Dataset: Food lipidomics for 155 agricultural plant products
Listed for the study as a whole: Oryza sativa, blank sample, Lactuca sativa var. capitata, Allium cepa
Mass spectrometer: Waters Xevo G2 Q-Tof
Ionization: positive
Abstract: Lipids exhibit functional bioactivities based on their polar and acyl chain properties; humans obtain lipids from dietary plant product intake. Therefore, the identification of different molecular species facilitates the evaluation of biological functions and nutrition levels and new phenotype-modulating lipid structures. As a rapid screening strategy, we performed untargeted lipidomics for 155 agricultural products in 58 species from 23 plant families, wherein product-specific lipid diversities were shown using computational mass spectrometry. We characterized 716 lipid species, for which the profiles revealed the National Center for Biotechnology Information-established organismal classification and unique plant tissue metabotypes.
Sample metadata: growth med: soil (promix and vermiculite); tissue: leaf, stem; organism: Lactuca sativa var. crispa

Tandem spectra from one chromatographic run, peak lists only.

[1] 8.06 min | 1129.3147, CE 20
147.0654  739,
207.0329  1537,
221.0862  5419,
222.0888  895,
267.0037  525,
281.0523  5400,
282.0471  1089,
295.1036  1653,
341.0215  2964,
342.0195  1061,
355.0708  9999,
356.0717  3154,
357.0663  1546,
429.0894  7509,
430.0887  3205,
431.0879  1000,
503.1027  1324,
1129.3145  5224

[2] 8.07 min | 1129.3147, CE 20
147.0673  838,
207.0334  1108,
221.0861  5283,
222.0851  902,
281.0514  5429,
282.0535  1350,
295.0984  1155,
341.0150  3254,
355.0688  9999,
356.0717  3105,
357.0689  1136,
415.0379  947,
429.0887  8964,
430.0677  975,
430.0886  2381,
431.0841  1329,
503.1086  1678,
1129.3119  3667

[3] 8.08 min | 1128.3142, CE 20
147.0663  644,
207.0347  806,
221.0856  5800,
222.0856  976,
281.0526  5732,
282.0494  1365,
295.0998  2033,
341.0150  3877,
342.0163  848,
355.0711  9999,
356.0700  2607,
369.1226  845,
429.0878  8544,
430.0845  2065,
430.1019  805,
431.0829  821,
503.0980  1515,
1128.3083  4411

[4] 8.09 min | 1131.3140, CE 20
207.0339  1160,
221.0876  4960,
281.0511  5058,
282.0473  2469,
283.0546  1432,
341.0066  1435,
341.0228  2241,
342.0210  1772,
355.0678  9999,
356.0523  2002,
356.0745  4267,
357.0565  1689,
357.0708  2973,
429.0911  6381,
430.0874  4265,
431.0857  4965,
1129.3167  2245,
1131.2998  3962

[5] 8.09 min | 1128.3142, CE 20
147.0671  1153,
207.0351  1172,
221.0859  4228,
222.0950  513,
281.0504  5063,
282.0551  1052,
295.1070  1244,
341.0174  2700,
355.0690  9999,
356.0705  1992,
369.1207  670,
415.0398  629,
429.0894  7763,
430.0840  1863,
430.0978  674,
431.0721  1014,
503.1157  1048,
1128.3154  3801

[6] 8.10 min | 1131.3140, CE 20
207.0361  2275,
221.0833  7153,
222.0825  2143,
281.0502  8173,
282.0518  2341,
283.0494  1542,
295.1030  2012,
355.0695  9999,
356.0674  7211,
356.0836  1583,
357.0685  5507,
358.0687  1665,
429.0819  8466,
429.0981  4145,
430.0917  4956,
431.0880  5082,
432.0865  1676,
1131.3152  7206

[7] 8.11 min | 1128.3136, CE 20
207.0290  1171,
221.0844  5126,
222.0863  800,
281.0518  5512,
282.0436  829,
282.0585  891,
295.1118  1753,
341.0181  3337,
355.0694  9999,
356.0748  2164,
357.0646  885,
369.1223  1507,
415.0425  715,
429.0908  9936,
430.0834  1722,
431.0810  688,
503.1011  1316,
1128.3142  4262

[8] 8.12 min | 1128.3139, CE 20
147.0667  1099,
207.0248  602,
221.0838  4677,
221.0948  1161,
281.0530  5483,
282.0544  815,
295.1003  1671,
341.0179  3623,
342.0310  1739,
355.0709  9999,
356.0656  2178,
357.0656  961,
429.0807  5385,
429.1028  2510,
430.0873  2541,
431.0825  1462,
503.1028  1526,
1128.3063  3571

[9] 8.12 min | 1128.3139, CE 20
147.0714  1723,
207.0315  1219,
221.0878  4575,
281.0509  4440,
295.0996  1673,
295.1154  1122,
341.0171  1806,
342.0060  657,
355.0682  9999,
356.0672  657,
415.0439  1805,
429.0868  7953,
430.0920  1709,
431.0862  700,
503.0917  754,
503.1171  1443,
1112.2681  825,
1128.3083  4431

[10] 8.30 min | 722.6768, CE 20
107.0869  2685,
109.0886  1742,
109.1002  5800,
119.0850  3571,
121.1052  6293,
122.1039  2370,
123.1205  4812,
133.1001  3542,
135.1190  3603,
137.1359  9999,
149.1353  4343,
150.1376  1656,
159.1193  1656,
161.1300  3742,
203.1856  2257,
216.1929  2142,
422.3562  4599,
477.4515  4055

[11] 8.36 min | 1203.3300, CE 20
207.0353  1237,
221.0873  5058,
222.0920  1494,
281.0498  6620,
282.0580  1633,
295.1040  1212,
326.9588  1393,
341.0198  3061,
355.0690  9999,
356.0708  3103,
357.0675  1136,
415.0364  1383,
429.0655  2262,
429.0919  5668,
430.0940  2462,
431.0864  1106,
503.0905  1539,
503.1128  1993

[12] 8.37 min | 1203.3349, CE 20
147.0665  1406,
207.0313  1476,
221.0857  6664,
281.0531  8651,
282.0522  2080,
295.1019  1889,
341.0215  2846,
342.0179  1306,
355.0706  9999,
356.0710  2893,
369.1198  1400,
415.0385  1345,
429.0873  8905,
430.0869  3498,
431.0865  1638,
503.1076  4047,
504.1078  1216,
1203.3286  5029

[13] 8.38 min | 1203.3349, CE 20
147.0671  1301,
207.0327  1131,
221.0857  6396,
222.0858  1210,
281.0515  8827,
282.0552  2357,
295.1012  2352,
341.0186  3386,
342.0206  1055,
355.0710  9887,
356.0721  2607,
357.0700  2209,
415.0174  1305,
429.0861  9999,
430.0904  3254,
503.1131  3806,
504.1025  1680,
1203.3364  6757

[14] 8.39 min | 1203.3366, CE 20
147.0676  1542,
207.0334  1346,
221.0862  5986,
281.0519  8964,
282.0523  2014,
295.1040  2226,
341.0184  3789,
355.0697  9999,
356.0722  3108,
357.0648  1224,
369.1262  1256,
415.0396  1178,
429.0874  9711,
430.0922  2370,
431.0875  1394,
503.1100  3408,
504.1095  2064,
1203.3340  5566

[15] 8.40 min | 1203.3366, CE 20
147.0663  1078,
207.0314  2013,
221.0865  6674,
222.0862  882,
281.0519  8700,
282.0533  2125,
295.1031  3132,
341.0166  3364,
355.0690  9999,
356.0725  2729,
357.0635  982,
369.1198  1272,
429.0891  9721,
430.0915  3410,
431.0773  928,
503.1075  4001,
504.1094  1269,
1203.3323  5956

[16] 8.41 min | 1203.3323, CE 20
207.0333  1854,
221.0856  6679,
222.0821  1741,
281.0512  8437,
282.0542  2201,
295.0995  1835,
341.0141  3088,
342.0184  1061,
355.0686  9999,
356.0715  3591,
357.0484  1200,
369.1226  1124,
415.0301  1088,
429.0889  9564,
430.0874  3166,
503.1047  4253,
504.1075  1637,
1203.3335  6240

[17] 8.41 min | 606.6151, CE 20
109.1027  5346,
115.0775  2408,
119.0875  4162,
119.0956  3796,
121.1037  2531,
123.1152  1919,
123.1260  1877,
133.0987  1755,
137.1398  1795,
147.1146  1837,
163.1446  2571,
167.1428  2054,
203.1814  2123,
207.1604  4128,
245.2333  9999,
263.2314  1787,
263.2452  6078,
265.2564  2285

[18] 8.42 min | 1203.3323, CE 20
207.0314  1706,
221.0862  7402,
222.0842  1235,
281.0521  9345,
282.0546  1742,
295.1044  2489,
341.0147  4091,
355.0703  9706,
356.0699  3645,
369.1232  1147,
415.0363  1615,
429.0888  9999,
430.0893  3281,
431.0868  2206,
503.1073  4350,
504.0981  962,
505.1027  974,
1203.3358  5952

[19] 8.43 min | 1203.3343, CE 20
207.0322  1376,
221.0848  5781,
222.0868  1595,
281.0509  8368,
282.0531  1905,
295.1047  2619,
341.0199  2932,
342.0193  1733,
355.0692  9999,
356.0703  2763,
357.0689  1461,
415.0333  1130,
429.0875  9506,
430.0888  2964,
431.0887  1465,
503.1071  3305,
504.1057  1557,
1203.3408  4721

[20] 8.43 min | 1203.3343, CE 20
207.0336  1307,
221.0841  6552,
222.0888  1476,
281.0502  8295,
282.0535  1935,
295.1041  2384,
341.0175  3493,
355.0696  9999,
356.0782  3271,
357.0670  1684,
369.1212  1260,
415.0302  1163,
429.0873  8695,
430.0876  4279,
431.0893  1952,
503.1117  4455,
504.1101  1803,
1203.3367  6933

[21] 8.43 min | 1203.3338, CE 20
147.0678  1278,
207.0323  1515,
221.0854  6528,
222.0897  881,
281.0505  7992,
282.0516  2228,
295.0964  1476,
295.1087  1597,
341.0171  3596,
355.0696  9999,
356.0704  2649,
357.0686  1158,
369.1285  958,
429.0891  9511,
430.0880  3361,
431.0905  2014,
503.1057  3584,
504.0986  1032

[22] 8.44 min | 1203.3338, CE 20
147.0677  845,
221.0857  6098,
281.0516  6503,
282.0563  1511,
283.0481  793,
295.1040  1930,
341.0186  2717,
342.0134  1365,
355.0690  9999,
356.0719  2561,
357.0663  845,
415.0432  815,
429.0872  8983,
430.0930  3591,
431.0881  760,
503.1047  3413,
504.1141  1074,
1203.3374  5688

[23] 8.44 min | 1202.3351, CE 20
207.0342  1261,
221.0851  6767,
281.0518  7338,
282.0497  1356,
295.1023  1756,
341.0193  2751,
355.0349  883,
355.0682  9999,
356.0743  1898,
357.0728  879,
369.1237  1241,
415.0435  1557,
429.0863  8827,
430.0862  2358,
431.0836  815,
503.1056  3117,
504.1105  1091,
1202.3352  4616

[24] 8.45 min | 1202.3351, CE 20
147.0700  745,
207.0334  975,
221.0844  4897,
221.0967  1258,
281.0531  6293,
295.0999  1183,
341.0226  2522,
342.0190  814,
355.0688  9999,
356.0670  1444,
369.1197  1188,
415.0339  849,
429.0868  8739,
430.0922  2225,
431.0840  797,
503.1074  3645,
504.1093  1400,
1202.3339  4502

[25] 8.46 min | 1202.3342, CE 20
207.0247  1590,
221.0842  5532,
267.0000  832,
281.0505  7992,
282.0512  897,
283.0484  744,
295.0986  1717,
341.0198  2047,
355.0435  817,
355.0712  9140,
356.0725  1976,
429.0906  9999,
430.0856  2433,
431.0862  901,
503.0876  792,
503.1083  3318,
504.1035  1647,
1202.3372  4304

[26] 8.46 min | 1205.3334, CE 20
147.0687  2023,
221.0823  5380,
221.0956  1728,
222.0848  1898,
281.0524  9237,
282.0497  2541,
283.0383  2137,
341.0197  1997,
355.0701  8935,
356.0685  4502,
357.0649  3147,
429.0878  6542,
430.0899  3884,
431.0862  5053,
503.1096  2055,
504.1089  2534,
1203.3462  1920,
1205.3353  9999

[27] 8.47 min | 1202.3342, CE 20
147.0661  1147,
207.0368  833,
221.0852  6454,
222.0896  984,
281.0530  8446,
295.0978  1305,
295.1176  777,
341.0159  2763,
355.0702  9999,
356.0694  1612,
369.1216  861,
400.9828  676,
415.0348  1157,
429.0890  9394,
430.0873  2020,
503.1075  4472,
504.1141  1027,
1202.3187  5205

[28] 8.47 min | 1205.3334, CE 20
221.0845  9999,
281.0405  2531,
281.0511  4135,
281.0671  4934,
282.0517  3020,
283.0524  2353,
341.0191  3029,
342.0145  2381,
355.0593  3745,
355.0750  9003,
356.0690  3674,
357.0683  4089,
429.0875  8276,
430.0711  2370,
431.0928  5703,
503.1059  2351,
504.0805  2737,
1205.3322  7358

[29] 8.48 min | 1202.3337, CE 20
207.0276  1315,
221.0857  7172,
281.0522  8534,
281.0634  2744,
282.0422  1915,
295.1035  3186,
341.0179  1654,
355.0714  9735,
356.0739  1950,
369.1262  1091,
415.0255  848,
415.0428  900,
429.0891  9999,
430.0761  1061,
430.0952  2092,
431.0822  939,
503.1088  4763,
1202.3394  7045

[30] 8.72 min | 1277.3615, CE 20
207.0321  1276,
221.0854  5756,
281.0503  6943,
282.0608  984,
295.0992  1376,
341.0201  2544,
355.0702  9999,
356.0499  907,
356.0663  3152,
415.0405  1152,
429.0797  3781,
429.1029  2981,
430.0770  1420,
430.1020  1214,
431.0953  1128,
503.0882  1058,
503.1136  2428,
1277.3794  6215

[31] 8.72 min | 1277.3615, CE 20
207.0307  1088,
221.0838  5019,
222.0885  1018,
281.0493  5580,
282.0497  871,
295.1018  2024,
341.0200  1681,
343.0159  1216,
355.0720  9999,
356.0665  2097,
369.1201  1313,
429.0808  4397,
429.0957  2688,
430.0724  1069,
430.0933  1732,
431.0901  1167,
503.1061  2585,
1277.3770  4170

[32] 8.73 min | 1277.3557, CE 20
207.0288  1263,
221.0827  7133,
222.0875  1454,
281.0511  7280,
282.0516  1628,
295.1038  2700,
341.0186  1797,
355.0682  9999,
356.0653  2907,
357.0713  1509,
369.1231  1479,
429.0886  6450,
430.0858  2474,
431.0883  1468,
503.1089  3899,
504.1032  1376,
505.0986  956,
1277.3704  7245

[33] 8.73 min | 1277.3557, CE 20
147.0665  829,
207.0316  1013,
221.0838  5161,
222.0841  846,
281.0516  6064,
282.0514  1254,
295.0970  2119,
341.0177  1687,
355.0688  9999,
356.0726  2168,
357.0509  1171,
357.0693  1245,
369.1148  1313,
429.0901  5751,
430.0884  2129,
431.0881  1417,
503.1046  1687,
1277.3627  5541

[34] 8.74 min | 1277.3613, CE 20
147.0665  1241,
207.0306  1192,
221.0845  5854,
222.0842  751,
281.0494  6440,
282.0492  1395,
295.1024  2639,
341.0178  1014,
355.0689  9999,
356.0695  2040,
357.0680  1108,
369.1217  1164,
429.0864  5341,
430.0903  2600,
431.0946  886,
503.1052  2822,
504.0975  946,
1277.3568  5468

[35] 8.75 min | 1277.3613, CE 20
147.0668  809,
207.0301  964,
221.0839  4331,
281.0495  5869,
282.0522  1018,
295.1035  1774,
341.0158  1759,
355.0674  9999,
356.0636  3088,
357.0748  1128,
369.1224  900,
429.0905  6391,
430.0907  2170,
431.0854  879,
503.1021  1598,
503.1226  902,
504.1097  788,
1277.3524  6049

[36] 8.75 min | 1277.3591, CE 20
147.0637  824,
207.0326  1000,
221.0831  5488,
222.0871  1245,
281.0511  6786,
282.0515  1448,
295.1010  2258,
341.0163  1935,
355.0687  9999,
356.0685  2671,
357.0674  1438,
415.0502  950,
429.0875  7167,
430.0870  2663,
503.0969  2342,
503.1160  1445,
504.1093  1526,
1277.3602  6645

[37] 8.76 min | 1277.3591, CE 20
147.0624  1236,
207.0318  1003,
221.0841  5400,
222.0824  1023,
281.0509  6415,
295.1032  2280,
341.0180  2103,
355.0684  9999,
356.0711  3117,
357.0723  910,
369.1254  971,
415.0349  1080,
429.0860  8232,
430.0894  2507,
431.0935  862,
503.1087  3337,
504.1087  1577,
1277.3607  6469

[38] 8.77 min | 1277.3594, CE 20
147.0655  1016,
207.0319  1042,
221.0827  5742,
222.0850  1193,
281.0507  6098,
282.0502  1733,
295.1044  1952,
341.0172  2225,
355.0680  9999,
356.0540  1034,
356.0703  2639,
357.0675  1091,
415.0385  1022,
429.0878  6899,
430.0905  2964,
503.1056  3100,
504.1095  1351,
1277.3582  5566

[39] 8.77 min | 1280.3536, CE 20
207.0332  2155,
221.0844  5978,
222.0857  2967,
281.0494  7157,
282.0436  1820,
282.0552  1712,
295.0982  1909,
355.0678  8999,
356.0697  5467,
357.0662  4361,
429.0864  6195,
430.0980  2929,
431.0874  3616,
432.0800  1748,
503.1084  2435,
505.1162  1734,
1278.3545  4423,
1280.3551  9999

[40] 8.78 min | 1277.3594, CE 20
147.0636  738,
207.0328  1169,
221.0836  4685,
222.0866  1212,
281.0499  5937,
282.0537  663,
295.1027  2171,
341.0174  1783,
355.0682  9999,
356.0691  3481,
357.0653  1422,
369.1121  840,
429.0871  6752,
430.0869  2135,
431.0777  740,
503.1083  3222,
504.1070  1175,
1277.3542  6088

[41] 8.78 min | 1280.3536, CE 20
221.0841  6791,
222.0830  2981,
223.0870  2829,
281.0497  7270,
283.0499  2524,
295.1017  2683,
341.0194  2693,
355.0710  9809,
356.0681  6767,
357.0587  2966,
357.0761  2663,
429.0879  6850,
430.0895  4248,
431.0985  2345,
503.1096  3657,
504.1049  2512,
1278.3650  5825,
1280.3574  9999

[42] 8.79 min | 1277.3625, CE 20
207.0311  1217,
221.0853  5053,
222.0863  770,
281.0488  5859,
282.0481  1195,
283.0476  958,
295.1058  2026,
341.0214  1516,
355.0690  9999,
356.0676  3281,
357.0652  1293,
415.0336  1036,
429.0880  5527,
430.0770  2145,
430.0974  1018,
431.0872  1150,
503.1023  3386,
1277.3590  5776

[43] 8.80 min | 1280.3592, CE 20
221.0742  3005,
221.0872  5273,
222.0885  2864,
281.0479  6643,
281.0598  2002,
282.0548  4063,
283.0511  2875,
295.1010  1746,
341.0149  1769,
355.0699  9999,
356.0681  6253,
357.0610  6318,
429.0882  6626,
430.0873  4967,
431.0838  4639,
504.1120  2956,
1278.3795  4020,
1280.3727  6269

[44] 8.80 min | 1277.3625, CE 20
207.0322  1063,
221.0838  5175,
281.0494  7782,
282.0496  1435,
295.0914  1276,
295.1054  2218,
341.0168  2040,
355.0675  9999,
356.0706  3205,
357.0658  1198,
369.1225  1288,
415.0366  963,
429.0893  5688,
430.0707  770,
430.0909  1704,
503.1092  3098,
504.1079  1294,
1277.3571  7299

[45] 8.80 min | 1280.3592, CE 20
221.0850  7079,
222.0811  1845,
281.0511  6140,
282.0513  2614,
283.0506  2177,
341.0189  1850,
355.0721  9999,
356.0693  6021,
357.0667  5407,
358.0685  2426,
429.0839  4931,
430.0829  3029,
431.0760  3997,
431.0931  2526,
504.1058  2193,
505.1037  1947,
1278.3562  3618,
1280.3595  8921

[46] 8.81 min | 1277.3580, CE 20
207.0326  1244,
221.0847  4890,
281.0494  7035,
282.0519  996,
295.1029  2336,
341.0206  1792,
355.0685  9999,
356.0695  2583,
369.1232  1433,
415.0355  991,
429.0869  5620,
430.0890  2756,
431.0846  853,
503.1022  2798,
503.1252  765,
504.0970  1020,
505.0979  805,
1277.3584  5126

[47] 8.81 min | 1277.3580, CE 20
207.0296  1561,
221.0848  4672,
222.0875  1442,
281.0493  7162,
282.0518  1695,
295.1054  1830,
326.9555  834,
341.0178  2425,
355.0679  9999,
356.0700  2400,
369.1231  1511,
415.0399  1232,
429.0872  5327,
430.0811  1789,
430.0977  1372,
431.0851  1030,
503.1054  4145,
1277.3636  6284

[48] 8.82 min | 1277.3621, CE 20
221.0834  7245,
281.0514  7177,
282.0507  1538,
295.0977  1014,
341.0211  1501,
355.0677  9999,
356.0704  1659,
357.0637  1005,
369.1189  1488,
415.0274  1280,
429.0888  6118,
430.0752  904,
430.0952  1352,
503.0958  2265,
503.1172  1385,
504.1128  1216,
505.1082  914,
1277.3695  4196

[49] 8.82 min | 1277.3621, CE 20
221.0813  5209,
281.0500  6533,
282.0550  1716,
283.0497  1030,
295.0865  1660,
295.1022  2053,
341.0137  1885,
355.0703  9999,
356.0695  2531,
357.0689  1059,
369.1219  1006,
429.0866  5903,
430.0809  1669,
430.1012  1427,
431.0883  883,
443.1376  836,
503.1063  2688,
1277.3673  6655

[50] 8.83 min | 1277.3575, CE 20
207.0359  962,
221.0828  3935,
222.0851  980,
281.0479  7612,
282.0455  780,
295.1048  1988,
341.0206  986,
355.0686  9999,
356.0676  3288,
357.0683  1117,
369.1166  815,
415.0341  771,
429.0893  5947,
430.0887  1688,
503.0912  812,
503.1137  3203,
504.1058  644,
1277.3551  5292

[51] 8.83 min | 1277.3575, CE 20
207.0362  1119,
221.0758  1383,
221.0868  3447,
281.0417  2622,
281.0533  5048,
282.0512  1036,
295.0937  1468,
341.0229  1781,
355.0687  9999,
356.0674  2275,
357.0602  1323,
369.1211  1474,
415.0399  1055,
429.0867  5825,
430.0938  2173,
431.0905  976,
503.1069  2231,
1277.3635  4987

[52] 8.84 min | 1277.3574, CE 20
221.0835  5825,
222.0818  1046,
281.0517  5517,
282.0486  1457,
295.1001  1631,
341.0154  1299,
355.0722  9999,
356.0645  1272,
356.0782  2302,
357.0585  657,
369.1266  1186,
429.0898  6039,
430.0849  2253,
431.0886  927,
503.0966  2435,
503.1146  1023,
504.1073  1388,
1277.3529  4196

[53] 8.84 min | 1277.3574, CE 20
147.0660  1110,
207.0311  1072,
221.0848  6230,
281.0530  6210,
282.0519  1020,
295.0989  2385,
296.1012  798,
355.0684  9999,
356.0725  3352,
369.1209  923,
429.0899  7690,
430.0835  1855,
430.1020  1277,
431.0913  1205,
503.0968  2174,
503.1160  1791,
504.0969  1066,
1277.3572  5971

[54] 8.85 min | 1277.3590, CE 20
147.0662  917,
221.0851  4853,
281.0497  5405,
282.0572  1074,
295.1057  1471,
341.0074  1278,
341.0258  1125,
342.0274  1177,
355.0674  9999,
356.0665  2440,
357.0685  1206,
429.0713  1393,
429.0907  6201,
430.0960  2780,
431.0769  1352,
503.1084  3383,
504.1111  1361,
1277.3668  6884

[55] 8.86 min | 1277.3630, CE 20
147.0634  1385,
221.0820  8398,
222.0798  1434,
281.0529  4528,
282.0463  1300,
283.0521  1097,
341.0154  1701,
355.0447  2303,
355.0679  9999,
356.0685  2425,
415.0321  1680,
429.0899  7787,
430.0735  1335,
430.0949  1424,
503.1085  3054,
504.1040  1554,
1253.4436  2790,
1277.3469  5629

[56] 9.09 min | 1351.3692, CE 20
207.0324  594,
221.0857  3440,
281.0491  5063,
282.0481  656,
295.1025  2925,
341.0196  1517,
355.0403  900,
355.0697  9999,
356.0673  1853,
357.0749  766,
369.1232  934,
429.0856  5419,
430.0788  1017,
430.1020  1697,
431.0805  870,
503.1118  1561,
504.1045  1343,
1351.3757  6083

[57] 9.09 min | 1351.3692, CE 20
221.0839  4755,
221.0950  1733,
222.0869  1268,
281.0547  6450,
282.0522  1101,
295.0967  2116,
341.0253  1391,
355.0705  9999,
356.0746  4348,
429.0709  2132,
429.0883  9174,
430.0734  1490,
430.0933  2098,
431.0909  1125,
503.1025  3337,
504.1087  1116,
1334.3298  1120,
1351.3822  5986

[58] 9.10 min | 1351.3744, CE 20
147.0651  1257,
221.0777  1877,
221.0877  3232,
222.0836  1271,
281.0503  6762,
282.0484  816,
295.0956  1048,
295.1103  1605,
341.0252  1050,
355.0692  9999,
356.0643  2416,
357.0592  1653,
415.0279  832,
429.0883  8534,
430.0819  2398,
503.1056  3733,
504.0988  2583,
1351.3696  6537

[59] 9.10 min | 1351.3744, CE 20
207.0355  885,
221.0847  4707,
281.0512  6088,
282.0510  1874,
295.1066  1788,
341.0182  1114,
355.0697  9999,
356.0676  2389,
356.0838  939,
369.1152  1222,
429.0410  984,
429.0861  9140,
430.0770  1119,
430.0948  1549,
431.0929  964,
503.1048  2636,
504.1116  1164,
1351.3687  9735

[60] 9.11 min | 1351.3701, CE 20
207.0335  695,
221.0847  4331,
222.0869  891,
281.0488  3818,
281.0630  994,
282.0492  821,
295.1047  1612,
341.0009  660,
341.0234  987,
355.0672  9999,
356.0705  2719,
369.1271  1235,
415.0335  975,
429.0888  5556,
430.0879  2070,
431.0871  1488,
503.0965  2536,
1351.3633  5527

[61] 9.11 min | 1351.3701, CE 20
147.0678  1093,
207.0319  922,
221.0841  4855,
281.0411  1742,
281.0529  4465,
282.0589  933,
295.1002  3178,
296.1042  810,
341.0190  4492,
355.0693  9999,
356.0722  3122,
357.0633  1673,
369.1266  1682,
429.0838  9189,
430.0904  2287,
503.1072  3833,
504.1000  1249,
1351.3901  5366

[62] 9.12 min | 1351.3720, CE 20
221.0838  4348,
281.0503  4946,
282.0528  1256,
295.1017  1898,
341.0173  2370,
355.0696  9999,
356.0592  967,
356.0760  1333,
357.0694  945,
369.1196  1165,
429.0878  8490,
430.0750  1130,
430.0955  1190,
431.0914  1263,
503.0982  1366,
503.1166  1297,
504.1051  871,
1351.3773  6069

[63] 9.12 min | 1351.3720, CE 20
207.0315  1086,
221.0851  4882,
222.0766  894,
281.0500  5180,
282.0520  981,
295.1046  2588,
341.0200  1429,
355.0690  9999,
356.0731  2549,
357.0691  1033,
369.1165  1369,
429.0872  8852,
430.0910  2619,
431.0930  1748,
503.1068  2359,
504.1010  1086,
505.1003  651,
1351.3749  6454

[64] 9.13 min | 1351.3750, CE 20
147.0658  738,
207.0331  722,
221.0858  4130,
281.0507  4633,
282.0509  938,
295.1037  2032,
341.0219  1260,
355.0692  9999,
356.0707  2246,
357.0679  779,
369.1224  1037,
415.0342  730,
429.0876  5966,
430.0754  687,
430.0924  2192,
431.0932  816,
503.1093  2164,
1351.3729  7118

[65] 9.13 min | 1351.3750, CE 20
147.0659  732,
207.0319  1451,
221.0842  5234,
222.0843  655,
281.0518  5746,
282.0500  1373,
295.1053  3064,
341.0174  2095,
355.0699  9999,
356.0712  2544,
357.0670  1189,
369.1205  1069,
415.0450  659,
429.0886  8686,
430.0887  2514,
503.1052  2817,
504.1104  1393,
1351.3799  6074

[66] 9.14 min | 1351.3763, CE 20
207.0329  1058,
221.0852  5161,
281.0522  5273,
282.0574  731,
295.1042  2297,
341.0184  1728,
355.0697  9999,
356.0706  2214,
357.0706  784,
369.1131  1019,
369.1309  680,
415.0373  1245,
429.0860  7577,
430.0905  3093,
431.0792  1120,
503.1181  3271,
504.1078  1420,
1351.3738  6396

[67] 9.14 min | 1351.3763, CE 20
207.0325  1654,
221.0851  4895,
222.0847  1368,
281.0533  5727,
282.0506  1198,
295.1027  3559,
341.0204  2151,
355.0713  9999,
356.0536  1044,
356.0752  2754,
357.0704  1644,
369.1198  1316,
429.0891  7997,
430.0944  4045,
431.0930  972,
503.1061  2942,
504.1093  1066,
1351.3773  8027

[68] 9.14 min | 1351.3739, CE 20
147.0658  1185,
221.0840  7323,
281.0512  5107,
282.0511  1125,
295.0999  2593,
341.0171  1348,
355.0695  9999,
356.0668  2355,
356.0847  1045,
357.0651  1223,
369.1210  1482,
429.0899  9106,
430.0921  1360,
431.0843  1173,
503.1038  2690,
504.0804  1050,
504.1062  1384,
1351.3739  6274

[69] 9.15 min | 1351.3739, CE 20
207.0336  1094,
221.0853  4814,
281.0526  5234,
282.0506  1108,
295.1021  2109,
341.0206  1229,
355.0691  9999,
356.0714  2018,
357.0673  1170,
369.1224  1501,
429.0874  7299,
430.0802  992,
430.0981  1160,
431.0912  1066,
503.1089  2668,
504.1074  970,
577.1097  989,
1351.3760  7011

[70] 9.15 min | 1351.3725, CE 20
207.0322  1263,
221.0850  6357,
222.0875  1142,
281.0529  5468,
282.0529  1500,
295.1037  2842,
341.0141  2012,
355.0706  9999,
356.0709  2539,
357.0780  717,
369.1176  2156,
415.0352  1094,
429.0889  9203,
430.0901  3056,
431.0873  933,
503.1054  2903,
504.1101  897,
1351.3771  6074

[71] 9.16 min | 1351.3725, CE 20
221.0848  5419,
281.0516  5522,
282.0494  787,
295.1011  2483,
341.0175  1509,
342.0187  744,
355.0694  9999,
356.0713  2719,
357.0740  926,
369.1206  890,
416.0322  844,
429.0878  6987,
430.0872  2023,
431.0833  1238,
503.0875  763,
503.1128  1687,
504.1039  1390,
1351.3751  6933

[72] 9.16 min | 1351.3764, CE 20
221.0846  5039,
222.0881  1380,
281.0500  7406,
282.0518  1443,
295.1017  2464,
296.1074  720,
341.0195  2123,
355.0696  9999,
356.0670  2600,
357.0635  1063,
369.1229  1520,
429.0884  9442,
430.0922  2206,
431.0766  723,
431.0962  744,
503.1093  2905,
504.0934  1230,
1351.3728  7289

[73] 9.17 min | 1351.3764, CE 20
147.0629  822,
207.0356  806,
221.0851  4060,
281.0523  5136,
282.0531  1400,
295.0953  1360,
295.1077  1327,
341.0155  1649,
355.0704  9999,
356.0694  2834,
369.1195  1027,
429.0865  6952,
430.0894  2868,
431.0944  749,
503.1069  2766,
504.1112  1116,
1334.3684  848,
1351.3793  6982

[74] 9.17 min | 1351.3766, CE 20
207.0385  861,
221.0836  6518,
281.0502  5180,
282.0557  892,
295.1002  2724,
296.1053  943,
341.0179  1017,
355.0692  9999,
356.0577  904,
356.0701  2154,
357.0704  1003,
369.1200  1131,
429.0904  7944,
430.0895  1997,
431.0902  994,
503.1025  2095,
504.1011  990,
1351.3772  7680
